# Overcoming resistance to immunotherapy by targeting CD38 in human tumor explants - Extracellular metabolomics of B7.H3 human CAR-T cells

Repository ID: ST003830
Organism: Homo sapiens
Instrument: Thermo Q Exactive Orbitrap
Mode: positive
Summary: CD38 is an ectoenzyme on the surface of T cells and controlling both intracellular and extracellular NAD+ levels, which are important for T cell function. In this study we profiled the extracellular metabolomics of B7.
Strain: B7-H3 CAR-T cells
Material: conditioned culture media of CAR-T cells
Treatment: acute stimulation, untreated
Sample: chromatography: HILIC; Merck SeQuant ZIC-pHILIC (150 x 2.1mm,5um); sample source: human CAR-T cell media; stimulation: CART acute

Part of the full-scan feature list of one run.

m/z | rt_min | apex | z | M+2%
168.090 | 3.09 | 4.8e5 | - | -
235.081 | 3.09 | 3.1e5 | - | -
162.055 | 3.09 | 3.0e5 | - | -
200.084 | 3.09 | 2.7e5 | - | -
123.020 | 3.11 | 9.8e5 | - | -
123.040 | 3.11 | 7.5e5 | - | -
123.070 | 3.11 | 4.9e5 | - | -
201.087 | 3.11 | 3.5e5 | - | -
115.050 | 3.11 | 3.2e5 | - | -
181.061 | 3.11 | 2.6e5 | - | -
176.118 | 3.13 | 1.5e6 | 1 | -
171.149 | 3.13 | 6.6e5 | - | -
415.002 | 3.13 | 3.5e5 | - | -
288.108 | 3.15 | 4.2e5 | - | -
179.074 | 3.15 | 4.0e5 | - | -
322.140 | 3.17 | 7.3e5 | - | -
528.202 | 3.17 | 6.8e5 | 1 | -
344.122 | 3.17 | 3.0e5 | - | -
206.085 | 3.17 | 2.8e5 | - | -
753.082 | 3.17 | 2.5e5 | - | -
166.098 | 3.19 | 3.0e6 | - | -
102.055 | 3.19 | 2.5e6 | - | -
137.082 | 3.19 | 1.9e6 | - | -
184.108 | 3.19 | 1.4e6 | - | -
247.173 | 3.19 | 1.4e6 | - | -
399.027 | 3.19 | 1.0e6 | 1 | -
247.108 | 3.19 | 9.5e5 | - | -
264.108 | 3.19 | 9.0e5 | - | -
248.113 | 3.19 | 8.6e5 | - | -
158.093 | 3.19 | 8.6e5 | - | -
141.066 | 3.19 | 6.0e5 | - | -
238.107 | 3.19 | 5.6e5 | - | -
229.119 | 3.19 | 5.3e5 | - | -
218.103 | 3.19 | 4.7e5 | - | -
261.022 | 3.19 | 4.5e5 | - | -
251.103 | 3.19 | 4.5e5 | - | -
393.019 | 3.19 | 4.1e5 | - | -
245.100 | 3.19 | 3.7e5 | - | -
195.088 | 3.19 | 3.6e5 | - | -
100.039 | 3.19 | 3.0e5 | - | -
315.112 | 3.19 | 2.9e5 | - | -
259.129 | 3.19 | 2.8e5 | - | -
316.096 | 3.19 | 2.8e5 | - | -
282.120 | 3.19 | 2.6e5 | - | -
236.114 | 3.19 | 2.6e5 | - | -
330.166 | 3.21 | 9.8e5 | - | -
246.097 | 3.21 | 6.5e5 | - | -
216.087 | 3.21 | 5.4e5 | - | -
377.045 | 3.21 | 4.4e5 | - | -
319.129 | 3.21 | 4.3e5 | - | -
450.170 | 3.21 | 3.9e5 | - | -
250.093 | 3.21 | 3.8e5 | - | -
313.103 | 3.21 | 2.9e5 | - | -
203.139 | 3.21 | 2.6e5 | - | -
296.060 | 3.21 | 2.6e5 | - | -
194.118 | 3.23 | 5.8e5 | - | -
276.144 | 3.23 | 4.8e5 | - | -
132.066 | 3.23 | 4.1e5 | - | -
284.113 | 3.23 | 3.3e5 | - | -
261.061 | 3.23 | 2.7e5 | - | -
96.044 | 3.23 | 2.6e5 | - | -
234.097 | 3.25 | 1.3e6 | - | -
266.139 | 3.25 | 1.1e6 | 1 | -
230.102 | 3.25 | 6.5e5 | - | -
111.092 | 3.25 | 3.4e5 | - | -
228.123 | 3.25 | 3.3e5 | - | -
223.119 | 3.25 | 2.7e5 | - | -
113.071 | 3.27 | 2.7e6 | 1 | -
126.066 | 3.27 | 2.4e6 | 1 | -
253.128 | 3.27 | 1.3e6 | 1 | -
290.102 | 3.27 | 9.8e5 | 1 | -
178.071 | 3.27 | 9.4e5 | - | -
198.076 | 3.27 | 6.0e5 | - | -
172.097 | 3.27 | 5.2e5 | - | -
424.154 | 3.27 | 4.0e5 | - | -
275.110 | 3.27 | 3.0e5 | - | -
202.217 | 3.29 | 5.8e5 | - | -
197.104 | 3.32 | 1.4e6 | 1 | -
270.155 | 3.32 | 8.7e5 | - | -
189.066 | 3.32 | 8.4e5 | - | -
246.134 | 3.32 | 7.5e5 | - | -
187.072 | 3.32 | 4.3e5 | - | -
85.076 | 3.34 | 2.2e6 | - | -
98.071 | 3.34 | 1.7e6 | - | -
103.087 | 3.34 | 1.2e6 | - | -
244.154 | 3.34 | 6.4e5 | - | -
302.123 | 3.34 | 5.7e5 | - | -
176.038 | 3.36 | 1.3e6 | 1 | -
142.050 | 3.38 | 2.1e6 | 1 | -
104.071 | 3.40 | 2.2e6 | - | -
155.093 | 3.40 | 4.4e5 | - | -
240.087 | 3.42 | 6.9e5 | - | -
325.103 | 3.42 | 5.4e5 | - | -
244.118 | 3.42 | 2.7e5 | - | -
204.123 | 3.44 | 2.6e6 | 1 | -
326.125 | 3.44 | 1.3e6 | 1 | -
277.016 | 3.44 | 6.2e5 | - | -
217.071 | 3.44 | 4.8e5 | - | -
430.099 | 3.44 | 3.6e5 | - | -
255.034 | 3.44 | 3.5e5 | - | -
271.064 | 3.44 | 3.4e5 | - | -
170.045 | 3.44 | 3.2e5 | - | -
272.060 | 3.46 | 1.3e6 | - | -
120.056 | 3.46 | 4.9e5 | - | -
232.082 | 3.46 | 4.8e5 | - | -
160.133 | 3.46 | 4.6e5 | - | -
325.129 | 3.46 | 3.5e5 | - | -
175.119 | 3.50 | 4.1e5 | - | -
130.050 | 3.50 | 3.5e5 | - | -
183.077 | 3.52 | 3.8e5 | - | -
168.069 | 3.52 | 2.7e5 | - | -
281.005 | 3.52 | 2.7e5 | - | -
222.097 | 3.54 | 3.2e6 | 1 | -
242.114 | 3.54 | 3.0e6 | - | -
289.103 | 3.54 | 1.8e6 | - | -
154.061 | 3.54 | 1.1e6 | - | -
188.092 | 3.54 | 8.0e5 | - | -
286.104 | 3.54 | 6.7e5 | - | -
274.092 | 3.54 | 5.9e5 | - | -
233.092 | 3.54 | 4.9e5 | - | -
153.066 | 3.54 | 4.6e5 | - | -
154.086 | 3.54 | 4.3e5 | - | -
268.118 | 3.54 | 3.3e5 | - | -
171.077 | 3.54 | 2.9e5 | - | -
112.051 | 3.56 | 7.5e5 | - | -
201.087 | 3.56 | 7.1e5 | - | -
207.074 | 3.56 | 5.0e5 | - | -
184.133 | 3.56 | 3.7e5 | - | -
167.082 | 3.58 | 1.1e6 | - | -
109.076 | 3.60 | 1.2e6 | - | -
151.098 | 3.60 | 9.3e5 | - | -
120.045 | 3.60 | 9.0e5 | - | -
195.077 | 3.60 | 7.2e5 | - | -
179.093 | 3.60 | 7.0e5 | - | -
146.027 | 3.60 | 4.5e5 | - | -
150.103 | 3.60 | 4.1e5 | - | -
150.066 | 3.60 | 3.7e5 | - | -
202.071 | 3.60 | 3.4e5 | - | -
245.114 | 3.60 | 3.1e5 | - | -
189.114 | 3.60 | 3.0e5 | - | -
245.150 | 3.60 | 3.0e5 | - | -
187.060 | 3.62 | 2.8e6 | 1 | -
128.090 | 3.62 | 1.4e6 | - | -
200.103 | 3.62 | 9.7e5 | - | -
245.066 | 3.62 | 8.4e5 | - | -
111.055 | 3.62 | 8.2e5 | - | -
142.086 | 3.62 | 6.2e5 | - | -
209.013 | 3.62 | 2.7e5 | - | -
182.045 | 3.64 | 1.3e6 | - | -
126.055 | 3.64 | 7.9e5 | - | -
214.071 | 3.64 | 6.3e5 | - | -
182.093 | 3.64 | 4.9e5 | - | -
243.117 | 3.64 | 4.0e5 | - | -
328.120 | 3.64 | 3.9e5 | - | -
103.050 | 3.64 | 3.4e5 | - | -
129.102 | 3.64 | 3.2e5 | - | -
337.140 | 3.64 | 3.0e5 | - | -
199.048 | 3.64 | 2.9e5 | - | -
169.050 | 3.66 | 9.2e5 | - | -
138.019 | 3.66 | 7.6e5 | - | -
215.066 | 3.66 | 6.8e5 | - | -
95.060 | 3.66 | 6.7e5 | - | -
384.129 | 3.66 | 6.6e5 | - | -
112.112 | 3.66 | 5.5e5 | - | -
206.066 | 3.66 | 2.7e5 | - | -
145.072 | 3.67 | 2.9e6 | 1 | -
150.113 | 3.67 | 2.4e6 | - | -
238.107 | 3.67 | 3.5e5 | - | -
305.086 | 3.67 | 3.1e5 | - | -
346.145 | 3.69 | 1.7e6 | - | -
116.046 | 3.69 | 8.9e5 | - | -
73.040 | 3.69 | 5.2e5 | - | -
106.065 | 3.69 | 4.5e5 | - | -
152.093 | 3.69 | 4.2e5 | - | -
399.128 | 3.69 | 3.8e5 | - | -
125.079 | 3.69 | 2.6e5 | - | -
273.059 | 3.71 | 1.1e6 | - | -
214.088 | 3.71 | 7.1e5 | - | -
102.066 | 3.71 | 5.4e5 | - | -
152.077 | 3.71 | 4.3e5 | - | -
215.054 | 3.71 | 3.8e5 | - | -
283.104 | 3.73 | 1.3e6 | 1 | -
118.123 | 3.73 | 1.3e6 | - | -
195.081 | 3.73 | 1.1e6 | 1 | 40
170.075 | 3.75 | 2.7e6 | - | -
98.071 | 3.75 | 2.4e6 | - | -
171.078 | 3.75 | 1.8e6 | - | -
125.082 | 3.75 | 1.4e6 | - | -
162.055 | 3.75 | 1.0e6 | 1 | 22
136.087 | 3.75 | 1.0e6 | - | -
215.103 | 3.75 | 9.5e5 | - | -
101.071 | 3.75 | 9.4e5 | - | -
170.021 | 3.75 | 9.4e5 | - | -
170.069 | 3.75 | 7.0e5 | - | -
164.093 | 3.75 | 5.6e5 | - | -
193.109 | 3.75 | 5.6e5 | - | -
170.057 | 3.75 | 5.2e5 | - | -
145.097 | 3.75 | 4.6e5 | - | -
206.104 | 3.75 | 4.4e5 | - | -
89.071 | 3.75 | 3.1e5 | - | -
87.055 | 3.75 | 3.0e5 | - | -
154.109 | 3.75 | 3.0e5 | - | -
142.061 | 3.75 | 2.7e5 | - | -
199.119 | 3.75 | 2.7e5 | - | -
131.034 | 3.77 | 2.9e6 | 1 | -
150.113 | 3.77 | 2.8e6 | 1 | -
170.091 | 3.77 | 1.5e6 | - | -
307.097 | 3.77 | 1.2e6 | - | -
170.023 | 3.77 | 9.2e5 | - | -
118.065 | 3.77 | 6.8e5 | - | -
170.098 | 3.77 | 5.1e5 | - | -
242.284 | 3.77 | 5.0e5 | - | -
170.089 | 3.79 | 3.2e6 | - | -
122.060 | 3.79 | 5.4e5 | - | -
113.023 | 3.79 | 5.0e5 | - | -
152.077 | 3.79 | 4.6e5 | - | -
99.055 | 3.79 | 4.6e5 | - | -
193.097 | 3.79 | 4.4e5 | - | -
231.084 | 3.79 | 4.1e5 | - | -
230.139 | 3.79 | 3.9e5 | - | -
352.032 | 3.79 | 3.1e5 | - | -
110.071 | 3.81 | 1.1e6 | - | -
312.130 | 3.81 | 7.5e5 | - | -
181.108 | 3.81 | 6.4e5 | - | -
247.144 | 3.81 | 4.8e5 | - | -
376.142 | 3.81 | 4.1e5 | - | -
205.109 | 3.81 | 3.6e5 | - | -
226.129 | 3.81 | 2.9e5 | - | -
269.046 | 3.81 | 2.9e5 | - | -
183.088 | 3.81 | 2.9e5 | - | -
137.082 | 3.83 | 1.5e6 | - | -
234.134 | 3.83 | 9.2e5 | - | -
115.039 | 3.83 | 3.8e5 | - | -
124.039 | 3.85 | 2.1e6 | 1 | -
122.060 | 3.85 | 4.7e5 | - | -
235.008 | 3.85 | 3.1e5 | - | -
209.102 | 3.87 | 1.2e6 | - | -
144.102 | 3.87 | 1.1e6 | - | -
75.055 | 3.87 | 5.2e5 | - | -
116.071 | 3.89 | 1.0e6 | - | -
186.076 | 3.91 | 2.5e6 | - | -
220.082 | 3.91 | 4.5e5 | - | -
96.044 | 3.91 | 3.1e5 | - | -
149.024 | 3.93 | 9.0e5 | - | -
196.064 | 3.95 | 1.2e6 | - | -
156.066 | 3.95 | 1.0e6 | - | -
213.087 | 3.95 | 5.0e5 | - | -
175.083 | 3.98 | 8.4e5 | - | -
357.088 | 3.98 | 7.6e5 | - | -
185.038 | 3.98 | 4.6e5 | - | -
335.133 | 3.98 | 4.0e5 | - | -
251.114 | 3.98 | 3.2e5 | - | -
319.114 | 3.98 | 2.6e5 | - | -
103.050 | 3.98 | 2.6e5 | - | -
197.129 | 4.00 | 1.9e6 | 1 | -
197.065 | 4.00 | 6.5e5 | - | -
206.081 | 4.02 | 3.3e5 | - | -
172.068 | 4.04 | 3.2e5 | - | -
222.080 | 4.04 | 2.8e5 | - | -
154.050 | 4.06 | 2.1e6 | - | -
140.107 | 4.06 | 4.5e5 | - | -
257.113 | 4.08 | 2.9e6 | 1 | -
337.112 | 4.08 | 2.3e6 | 1 | 5
343.064 | 4.08 | 1.8e6 | 1 | -
257.128 | 4.08 | 9.2e5 | - | -
279.159 | 4.08 | 5.1e5 | - | -
338.342 | 4.08 | 4.6e5 | - | -
158.081 | 4.10 | 9.7e5 | - | -
329.080 | 4.10 | 9.2e5 | 1 | -
214.091 | 4.10 | 6.6e5 | - | -
232.082 | 4.10 | 5.6e5 | - | -
291.116 | 4.10 | 5.1e5 | - | -
355.051 | 4.10 | 3.7e5 | - | -
278.104 | 4.10 | 3.1e5 | - | -
356.081 | 4.10 | 3.0e5 | - | -
190.108 | 4.12 | 2.3e6 | - | -
257.077 | 4.12 | 1.6e6 | 1 | -
74.060 | 4.12 | 1.2e6 | - | -
194.081 | 4.12 | 9.9e5 | - | -
274.090 | 4.12 | 6.6e5 | - | -
125.090 | 4.12 | 3.9e5 | - | -
264.144 | 4.12 | 3.3e5 | - | -
162.113 | 4.12 | 2.8e5 | - | -
224.092 | 4.12 | 2.6e5 | - | -
481.212 | 4.14 | 1.7e6 | 1 | -
381.155 | 4.14 | 1.4e6 | 1 | -
402.127 | 4.14 | 9.8e5 | - | -
490.176 | 4.14 | 8.5e5 | 1 | -
410.138 | 4.14 | 6.3e5 | 1 | -
335.089 | 4.14 | 6.2e5 | - | -
162.076 | 4.14 | 3.9e5 | - | -
126.103 | 4.14 | 3.7e5 | - | -
172.097 | 4.14 | 3.4e5 | - | -
190.071 | 4.14 | 3.2e5 | - | -
158.191 | 4.14 | 3.2e5 | - | -
187.225 | 4.16 | 4.2e5 | - | -
73.076 | 4.18 | 1.9e6 | - | -
100.076 | 4.18 | 7.5e5 | - | -
207.124 | 4.18 | 6.9e5 | - | -
152.082 | 4.18 | 6.8e5 | - | -
160.097 | 4.18 | 6.1e5 | - | -
141.077 | 4.18 | 4.1e5 | - | -
234.097 | 4.18 | 3.2e5 | - | -
258.108 | 4.20 | 2.7e6 | 1 | -
104.071 | 4.20 | 2.0e6 | - | -
75.055 | 4.20 | 3.9e5 | - | -
193.134 | 4.20 | 3.0e5 | - | -
87.055 | 4.20 | 2.8e5 | - | -
224.013 | 4.22 | 9.9e5 | - | -
227.103 | 4.22 | 8.7e5 | - | -
158.118 | 4.22 | 7.8e5 | - | -
217.104 | 4.22 | 7.6e5 | - | -
147.088 | 4.22 | 6.9e5 | - | -
109.101 | 4.22 | 5.0e5 | - | -
98.071 | 4.24 | 1.6e6 | - | -
122.071 | 4.24 | 1.1e6 | - | -
440.149 | 4.24 | 1.0e6 | - | -
228.087 | 4.24 | 9.2e5 | - | -
149.082 | 4.24 | 6.9e5 | - | -
163.098 | 4.24 | 6.9e5 | - | -
271.113 | 4.24 | 6.2e5 | - | -
181.069 | 4.24 | 5.8e5 | - | -
140.071 | 4.24 | 5.1e5 | - | -
206.104 | 4.24 | 3.7e5 | - | -
178.098 | 4.24 | 3.4e5 | - | -
194.104 | 4.24 | 3.1e5 | - | -
161.056 | 4.24 | 2.8e5 | - | -
288.123 | 4.24 | 2.6e5 | - | -
137.071 | 4.24 | 2.5e5 | - | -
137.082 | 4.26 | 1.7e6 | - | -
151.098 | 4.26 | 1.1e6 | - | -
179.093 | 4.26 | 8.7e5 | - | -
154.098 | 4.26 | 7.8e5 | - | -
193.109 | 4.26 | 6.2e5 | - | -
175.098 | 4.26 | 5.9e5 | - | -
155.093 | 4.26 | 5.3e5 | - | -
139.098 | 4.26 | 4.4e5 | - | -
164.082 | 4.26 | 4.3e5 | - | -
178.109 | 4.26 | 3.9e5 | - | -
232.119 | 4.26 | 3.8e5 | - | -
138.103 | 4.26 | 3.8e5 | - | -
161.082 | 4.26 | 3.8e5 | - | -
176.093 | 4.26 | 3.7e5 | - | -
260.077 | 4.26 | 3.1e5 | - | -
177.114 | 4.26 | 3.1e5 | - | -
180.113 | 4.26 | 3.0e5 | - | -
208.119 | 4.26 | 2.9e5 | - | -
183.088 | 4.26 | 2.8e5 | - | -
195.088 | 4.26 | 2.7e5 | - | -
124.051 | 4.26 | 2.6e5 | - | -
222.087 | 4.27 | 1.2e6 | - | -
302.071 | 4.27 | 4.6e5 | - | -
400.244 | 4.29 | 3.2e5 | - | -
290.087 | 4.31 | 3.1e5 | - | -
243.043 | 4.31 | 2.7e5 | - | -
337.140 | 4.31 | 2.6e5 | - | -
134.027 | 4.33 | 1.5e6 | - | -
136.062 | 4.33 | 1.0e6 | - | -
377.094 | 4.33 | 9.1e5 | - | -
134.118 | 4.33 | 7.4e5 | - | -
130.050 | 4.33 | 7.0e5 | - | -
204.087 | 4.33 | 6.4e5 | - | -
271.093 | 4.33 | 4.1e5 | - | -
127.039 | 4.33 | 2.8e5 | - | -
276.196 | 4.33 | 2.6e5 | - | -
243.050 | 4.35 | 3.8e5 | - | -
353.152 | 4.35 | 3.5e5 | - | -
177.041 | 4.35 | 3.4e5 | - | -
220.128 | 4.35 | 3.4e5 | - | -
292.118 | 4.35 | 3.1e5 | - | -
484.211 | 4.35 | 2.6e5 | - | -
253.131 | 4.37 | 4.5e5 | - | -
240.142 | 4.39 | 4.4e5 | - | -
144.085 | 4.39 | 4.2e5 | - | -
203.082 | 4.39 | 3.3e5 | - | -
323.095 | 4.39 | 2.8e5 | - | -
98.071 | 4.41 | 1.5e6 | - | -
324.092 | 4.41 | 1.3e6 | - | -
353.135 | 4.41 | 1.1e6 | - | -
184.097 | 4.41 | 1.0e6 | - | -
353.087 | 4.41 | 6.4e5 | - | -
153.066 | 4.41 | 5.7e5 | - | -
312.105 | 4.41 | 5.5e5 | - | -
244.118 | 4.41 | 4.6e5 | - | -
393.069 | 4.41 | 4.4e5 | - | -
187.071 | 4.41 | 4.2e5 | - | -
84.044 | 4.41 | 4.0e5 | - | -
661.236 | 4.41 | 3.9e5 | - | -
359.091 | 4.41 | 3.2e5 | - | -
303.071 | 4.41 | 3.0e5 | - | -
331.109 | 4.43 | 2.6e6 | - | -
73.076 | 4.43 | 2.1e6 | - | -
597.205 | 4.43 | 1.9e6 | 1 | 10
305.124 | 4.43 | 1.9e6 | 1 | -
146.118 | 4.43 | 1.6e6 | - | -
353.099 | 4.43 | 1.4e6 | - | -
397.081 | 4.43 | 1.3e6 | - | -
329.093 | 4.43 | 8.8e5 | - | -
353.146 | 4.43 | 6.8e5 | - | -
261.108 | 4.43 | 6.8e5 | - | -
